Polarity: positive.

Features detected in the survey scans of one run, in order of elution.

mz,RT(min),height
215.224,0.30,9.9e3
168.025,0.30,4.8e3
256.954,0.30,3.6e3
187.057,0.30,2.0e4
274.968,0.30,6.0e3
145.008,0.30,5.9e3
186.036,0.30,4.4e3
159.560,0.30,4.2e3
369.684,0.30,3.6e3
188.057,0.30,3.5e3
177.572,0.30,3.1e3
199.613,0.30,2.8e3
257.979,0.31,1.9e4
82.014,0.31,1.9e4
239.969,0.31,1.7e4
169.046,0.31,1.5e4
225.991,0.31,1.3e4
198.941,0.31,1.3e4
301.040,0.31,1.2e4
146.029,0.31,1.1e4
323.094,0.31,7.2e3
178.122,0.31,6.7e3
126.998,0.31,6.4e3
341.103,0.31,6.0e3
168.566,0.31,6.0e3
216.953,0.31,5.8e3
300.078,0.31,5.2e3
244.168,0.31,4.9e3
186.634,0.31,4.3e3
240.968,0.31,3.8e3
73.532,0.31,3.8e3
149.952,0.31,3.6e3
270.471,0.31,3.5e3
218.151,0.31,6.9e3
372.263,0.31,4.5e3
342.105,0.31,3.3e3
298.190,0.32,4.3e3
436.948,0.32,1.4e4
459.104,0.32,1.2e4
169.095,0.32,8.4e3
526.930,0.33,1.8e4
291.015,0.33,1.8e4
189.161,0.33,1.4e4
494.981,0.33,1.1e4
376.975,0.33,1.0e4
472.824,0.33,9.6e3
322.867,0.33,9.2e3
174.938,0.33,8.8e3
456.848,0.33,7.8e3
219.083,0.33,7.7e3
475.078,0.33,6.2e3
200.042,0.33,4.7e3
188.176,0.33,4.7e3
388.859,0.33,4.2e3
462.867,0.33,1.8e4
124.922,0.33,1.6e4
662.739,0.33,1.5e4
387.009,0.33,1.2e4
444.798,0.33,1.2e4
528.762,0.33,1.2e4
714.754,0.33,1.2e4
390.951,0.33,1.1e4
402.982,0.33,1.1e4
614.818,0.33,7.4e3
326.891,0.33,6.0e3
664.742,0.33,5.8e3
106.951,0.33,4.4e3
392.950,0.33,3.4e3
151.952,0.34,2.0e4
197.101,0.34,4.3e3
233.987,0.34,4.2e3
179.091,0.34,3.0e3
196.879,0.34,1.8e4
213.077,0.34,1.6e4
203.933,0.34,1.1e4
156.886,0.34,5.0e3
180.904,0.34,4.7e3
162.956,0.35,1.8e4
364.911,0.35,1.7e4
217.940,0.35,1.2e4
366.905,0.35,5.9e3
414.006,0.35,3.6e3
110.071,0.35,2.0e4
369.032,0.35,1.9e4
348.937,0.35,1.7e4
185.960,0.35,1.5e4
137.071,0.35,1.3e4
399.147,0.35,1.1e4
332.961,0.35,1.0e4
290.150,0.35,8.4e3
305.002,0.35,8.0e3
353.057,0.35,7.7e3
169.986,0.35,7.5e3
630.957,0.35,5.8e3
246.180,0.35,4.6e3
164.010,0.35,4.3e3
479.959,0.35,4.2e3
321.894,0.35,4.1e3
157.109,0.35,3.9e3
301.193,0.35,3.5e3
151.048,0.35,3.0e3
124.999,0.36,1.6e4
483.951,0.36,1.5e4
445.996,0.36,1.3e4
467.979,0.36,1.2e4
430.017,0.36,8.5e3
499.930,0.36,6.0e3
646.929,0.36,5.5e3
451.997,0.36,4.7e3
431.241,0.36,3.7e3
608.965,0.36,3.6e3
504.050,0.36,3.5e3
338.952,0.36,3.0e3
86.097,0.36,2.9e3
424.003,0.36,2.8e3
533.079,0.36,2.8e3
485.950,0.36,2.8e3
333.181,0.36,2.8e3
322.976,0.36,2.7e3
84.044,0.36,2.0e4
159.077,0.36,1.8e4
126.022,0.36,1.3e4
565.033,0.36,7.3e3
102.054,0.36,6.4e3
549.058,0.36,6.2e3
300.995,0.36,5.6e3
581.016,0.36,3.6e3
371.994,0.36,3.2e3
329.006,0.36,2.9e3
204.998,0.36,2.8e3
365.107,0.37,1.4e4
219.050,0.37,1.2e4
334.041,0.37,6.0e3
324.057,0.37,5.8e3
340.023,0.37,4.5e3
360.068,0.37,4.0e3
364.049,0.37,3.5e3
207.007,0.37,3.4e3
456.910,0.37,3.3e3
268.985,0.37,3.1e3
255.068,0.37,3.0e3
440.933,0.37,2.9e3
80.974,0.37,2.8e3
114.066,0.37,1.7e4
204.152,0.37,1.3e4
129.065,0.37,8.4e3
170.037,0.37,5.1e3
262.103,0.37,4.7e3
300.059,0.37,4.1e3
332.099,0.38,1.6e4
292.108,0.38,8.3e3
487.033,0.38,7.0e3
264.121,0.38,5.6e3
503.008,0.38,5.1e3
310.114,0.38,3.0e3
352.065,0.38,2.9e3
414.979,0.38,2.7e3
298.055,0.38,1.9e4
102.091,0.38,1.0e4
705.192,0.38,8.8e3
329.198,0.38,7.7e3
689.221,0.38,7.6e3
308.093,0.38,7.0e3
488.264,0.38,6.4e3
391.150,0.38,4.6e3
317.196,0.38,3.4e3
138.055,0.38,3.1e3
362.017,0.39,1.8e4
517.270,0.39,1.4e4
346.044,0.39,1.2e4
345.216,0.39,1.2e4
263.018,0.39,1.1e4
363.190,0.39,1.0e4
343.212,0.39,1.0e4
369.253,0.39,7.5e3
360.230,0.39,7.1e3
228.978,0.39,5.9e3
314.085,0.39,5.7e3
546.308,0.39,5.5e3
244.168,0.39,5.3e3
386.245,0.39,4.7e3
432.244,0.39,3.9e3
344.085,0.39,3.6e3
315.203,0.39,3.3e3
333.144,0.39,3.2e3
384.002,0.39,3.1e3
399.973,0.39,2.8e3
430.244,0.39,2.8e3
112.050,0.40,1.8e4
324.061,0.40,1.5e4
361.189,0.40,1.5e4
188.129,0.40,1.4e4
364.067,0.40,1.3e4
277.103,0.40,1.3e4
327.070,0.40,1.2e4
176.038,0.40,1.2e4
363.004,0.40,1.0e4
347.030,0.40,9.7e3
152.056,0.40,9.6e3
272.173,0.40,9.2e3
499.124,0.40,8.1e3
276.120,0.40,7.7e3
484.122,0.40,6.4e3
370.054,0.40,5.7e3
330.063,0.40,5.3e3
373.224,0.40,5.2e3
402.024,0.40,4.8e3
542.375,0.40,4.8e3
88.021,0.40,4.7e3
541.302,0.40,4.6e3
271.154,0.40,4.5e3
560.288,0.40,4.4e3
461.273,0.40,4.3e3
306.133,0.40,4.3e3
396.967,0.40,4.2e3
375.222,0.40,4.2e3
483.299,0.40,4.0e3
311.970,0.40,3.8e3
556.186,0.40,3.7e3
194.049,0.40,3.5e3
387.016,0.40,3.3e3
385.133,0.40,3.2e3
238.039,0.40,3.2e3
402.242,0.40,3.1e3
374.221,0.40,3.1e3
484.291,0.40,2.8e3
384.986,0.40,2.7e3
315.062,0.40,2.7e3
192.160,0.40,6.9e3
172.133,0.40,5.5e3
386.030,0.40,5.4e3
234.908,0.40,3.8e3
405.212,0.41,1.4e4
192.034,0.41,6.2e3
173.093,0.41,2.8e3
193.931,0.41,7.8e3
316.997,0.41,7.0e3
275.936,0.41,5.2e3
223.965,0.41,5.0e3
207.987,0.41,3.5e3
147.114,0.41,3.3e3
172.957,0.41,2.9e3
270.955,0.42,4.3e3
254.011,0.42,2.8e3
296.068,0.42,9.8e3
218.983,0.43,1.0e4
161.982,0.43,6.8e3
176.122,0.43,5.5e3
130.526,0.43,3.8e3
179.991,0.43,3.8e3
265.026,0.44,1.0e4
204.998,0.44,6.8e3
195.970,0.45,1.7e4
112.007,0.45,3.3e3
139.531,0.46,4.0e3
218.154,0.47,4.0e3
270.952,0.47,4.5e3
172.977,0.48,3.4e3
236.999,0.48,2.9e3
128.951,0.49,1.3e4
308.094,0.49,8.0e3
646.046,0.49,7.3e3
123.040,0.49,3.7e3
151.037,0.49,3.5e3
362.996,0.50,7.4e3
156.042,0.50,5.9e3
381.006,0.50,4.0e3
167.014,0.50,3.9e3
404.019,0.50,3.3e3
460.973,0.50,3.0e3
165.049,0.50,2.8e3
347.030,0.51,6.6e3
325.046,0.51,3.5e3
176.038,0.51,3.0e3
146.028,0.51,6.9e3
159.968,0.51,5.0e3
160.988,0.51,2.7e3
192.034,0.52,5.9e3
182.986,0.52,2.8e3
141.001,0.52,1.4e4
77.039,0.52,1.4e4
88.021,0.52,6.1e3
110.009,0.53,1.6e4
277.103,0.53,1.0e4
160.133,0.53,8.2e3
202.038,0.53,7.4e3
258.944,0.53,3.2e3
327.066,0.54,1.6e4
189.124,0.54,7.9e3
196.984,0.54,6.4e3
259.134,0.54,4.8e3
304.158,0.54,3.7e3
273.653,0.54,2.8e3
361.183,0.54,1.5e4
186.112,0.54,1.2e4
362.009,0.54,4.9e3
484.114,0.54,4.6e3
258.110,0.54,4.4e3
272.169,0.54,3.6e3
370.051,0.54,3.4e3
517.261,0.54,3.1e3
324.059,0.55,1.4e4
236.073,0.55,1.2e4
124.040,0.55,8.4e3
346.038,0.55,8.3e3
192.158,0.55,5.8e3
244.971,0.55,4.8e3
402.015,0.55,4.5e3
386.044,0.55,4.4e3
499.114,0.55,3.7e3
287.980,0.55,3.4e3
128.986,0.55,1.6e4
309.049,0.55,1.5e4
119.019,0.55,1.3e4
236.070,0.55,1.2e4
203.043,0.55,1.1e4
278.054,0.55,8.5e3
154.033,0.55,6.7e3
220.020,0.55,6.6e3
155.029,0.55,6.2e3
173.012,0.55,6.1e3
260.043,0.55,5.0e3
316.990,0.55,5.0e3
211.035,0.55,3.1e3
293.070,0.55,3.0e3
185.027,0.55,2.9e3
188.024,0.56,2.0e4
136.024,0.56,1.5e4
277.032,0.56,4.6e3
290.135,0.56,4.1e3
297.014,0.56,3.8e3
146.995,0.56,3.7e3
180.542,0.56,3.1e3
301.013,0.56,3.0e3
158.505,0.56,4.2e3
183.007,0.56,4.0e3
206.032,0.56,3.9e3
139.018,0.56,3.8e3
191.980,0.56,3.8e3
377.027,0.56,3.4e3
307.081,0.56,3.2e3
459.011,0.56,2.9e3
346.997,0.57,1.3e4
302.969,0.57,6.3e3
393.001,0.57,5.7e3
167.510,0.57,3.7e3
174.002,0.57,3.2e3
96.044,0.57,7.4e3
135.027,0.58,3.6e3
324.045,0.59,8.7e3
249.046,0.59,4.1e3
439.006,0.59,2.9e3
179.047,0.59,4.2e3
177.025,0.59,2.7e3
272.967,0.60,1.9e4
409.000,0.60,1.5e4
295.064,0.60,9.1e3
401.060,0.60,4.9e3
288.027,0.60,4.4e3
216.017,0.60,3.9e3
283.031,0.60,3.3e3
328.534,0.60,2.8e3
482.072,0.60,2.7e3
290.974,0.60,2.7e3
205.021,0.60,2.0e4
357.036,0.60,2.0e4
374.025,0.60,1.6e4
311.030,0.60,1.5e4
237.989,0.60,1.5e4
156.020,0.60,9.4e3
236.970,0.60,7.6e3
108.513,0.60,7.1e3
120.019,0.60,6.9e3
239.009,0.60,5.6e3
291.999,0.60,4.0e3
341.059,0.60,4.0e3
94.039,0.60,3.9e3
88.000,0.60,3.8e3
327.001,0.60,2.8e3
207.018,0.60,2.7e3
117.520,0.61,8.4e3
499.027,0.61,8.1e3
126.523,0.61,2.8e3
404.015,0.63,8.4e3
347.024,0.63,7.5e3
422.027,0.63,4.7e3
258.943,0.63,4.1e3
229.152,0.64,8.4e3
226.961,0.64,4.2e3
236.070,0.66,1.1e4
282.119,0.67,1.2e4
150.077,0.67,4.2e3
405.207,0.67,1.3e4
211.522,0.67,3.6e3
288.962,0.68,4.5e3
116.511,0.68,2.7e3
130.050,0.68,1.4e4
223.029,0.68,9.4e3
250.093,0.68,8.9e3
269.529,0.68,8.5e3
